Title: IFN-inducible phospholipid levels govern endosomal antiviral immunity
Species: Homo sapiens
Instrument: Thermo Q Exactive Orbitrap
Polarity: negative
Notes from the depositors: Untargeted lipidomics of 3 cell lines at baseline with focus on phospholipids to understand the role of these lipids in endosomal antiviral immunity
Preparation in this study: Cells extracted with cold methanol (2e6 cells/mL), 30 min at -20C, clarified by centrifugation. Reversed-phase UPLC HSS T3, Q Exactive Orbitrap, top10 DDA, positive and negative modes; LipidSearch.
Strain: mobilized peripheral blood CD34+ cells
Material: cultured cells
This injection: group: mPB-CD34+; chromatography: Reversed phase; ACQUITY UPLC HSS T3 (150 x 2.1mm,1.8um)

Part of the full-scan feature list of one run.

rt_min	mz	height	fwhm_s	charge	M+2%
14.11	801.6065	1.3e4	22	-	-
14.11	224.9329	1.1e4	104	-	-
14.11	282.2449	1.1e4	81	-	-
14.11	926.6147	1.0e4	22	-	-
14.11	154.0503	1.0e4	14	-	-
14.13	889.5558	1.8e4	32	1	-
14.13	757.4088	1.3e4	56	-	-
14.13	860.6406	1.1e4	11	-	-
14.13	240.9253	1.0e4	7	-	-
14.13	954.5702	9.0e3	17	-	-
14.13	606.4508	8.8e3	27	-	-
14.16	820.5991	3.9e4	54	-	-
14.16	723.6284	1.6e4	6	-	-
14.16	709.6124	1.3e4	10	-	-
14.16	849.5946	1.2e4	38	-	-
14.16	697.3864	1.1e4	27	-	-
14.16	196.9943	8.9e3	28	-	-
14.16	161.9363	8.4e3	8	-	-
14.18	581.5285	3.6e4	7	-	-
14.18	341.1287	3.0e4	320	-	-
14.18	936.7041	2.2e4	153	-	-
14.18	820.5648	1.8e4	25	-	-
14.18	860.5682	1.6e4	22	-	-
14.18	1465.9732	1.1e4	31	-	-
14.18	706.6392	9.3e3	6	-	-
14.20	228.9513	8.9e3	17	-	-
14.20	172.9576	8.3e3	35	-	-
14.23	281.1077	2.8e4	317	-	-
14.23	900.5964	2.2e4	38	1	-
14.23	882.5831	2.2e4	240	-	-
14.23	237.9509	1.6e4	199	-	-
14.23	211.0632	1.2e4	120	-	-
14.23	921.7164	1.1e4	28	-	-
14.23	473.3077	9.8e3	13	-	-
14.23	761.3845	9.3e3	10	-	-
14.25	365.1416	2.9e4	205	-	-
14.25	519.1513	2.1e4	270	-	-
14.25	760.6222	1.5e4	203	-	-
14.25	257.9256	1.1e4	14	-	-
14.25	298.2480	9.3e3	14	-	-
14.25	535.3877	8.7e3	42	-	-
14.25	191.8425	8.6e3	11	-	-
14.27	475.3236	1.2e4	29	-	-
14.27	339.2341	1.1e4	106	-	-
14.27	324.1558	1.0e4	85	-	-
14.30	871.6291	1.3e4	27	-	-
14.30	268.1928	1.2e4	146	-	-
14.30	234.8727	8.9e3	33	-	-
14.32	709.5656	1.3e4	17	-	-
14.32	873.6079	1.1e4	45	-	-
14.32	850.5623	1.1e4	7	-	-
14.32	238.9694	8.5e3	42	-	-
14.34	818.5386	2.7e4	15	1	-
14.34	813.5463	2.3e4	17	-	-
14.34	857.6133	2.2e4	33	-	-
14.34	384.1779	1.6e4	210	-	-
14.34	425.1825	1.4e4	145	-	-
14.34	879.6685	1.4e4	96	-	-
14.34	411.0956	8.0e3	17	-	-
14.37	832.5535	2.8e4	15	1	-
14.37	837.5552	1.2e4	66	-	-
14.37	236.0968	1.1e4	66	-	-
14.37	808.5092	1.0e4	13	-	-
14.37	474.3395	8.4e3	8	-	-
14.37	440.1533	8.0e3	10	-	-
14.37	160.0723	7.8e3	13	-	-
14.39	394.1763	2.4e4	189	-	-
14.39	176.8257	8.0e3	8	-	-
14.41	870.6263	2.3e4	35	-	-
14.41	299.1601	1.0e4	50	-	-
14.43	369.1287	2.1e4	276	-	-
14.43	753.5549	1.5e4	33	-	-
14.43	409.1472	1.4e4	115	-	-
14.43	431.1973	8.4e3	13	-	-
14.43	453.3061	7.7e3	8	-	-
14.46	215.0100	4.2e4	363	-	-
14.46	240.9254	9.9e3	47	-	-
14.46	448.1391	8.4e3	20	-	-
14.48	380.1608	2.1e4	265	-	-
14.48	171.0197	1.8e4	395	-	-
14.48	882.6231	1.6e4	47	-	-
14.48	876.5780	1.4e4	8	-	-
14.48	896.6499	1.2e4	21	-	-
14.48	249.1538	1.2e4	69	-	-
14.48	1014.6821	1.1e4	31	-	-
14.48	295.1385	9.0e3	47	-	-
14.48	303.9623	6.9e3	11	-	-
14.50	697.6129	2.4e4	13	1	-
14.50	800.6212	1.9e4	61	-	-
14.50	908.6422	1.2e4	36	-	-
14.50	680.6232	1.2e4	13	-	-
14.50	730.5425	1.2e4	17	-	-
14.50	857.5671	1.1e4	21	-	-
14.50	879.5562	1.1e4	13	-	-
14.50	494.3615	8.5e3	14	-	-
14.50	938.7063	7.9e3	7	-	-
14.53	382.1319	3.5e4	276	-	-
14.53	862.5634	1.2e4	8	-	-
14.53	567.3929	9.9e3	15	-	-
14.53	178.9655	8.4e3	26	-	-
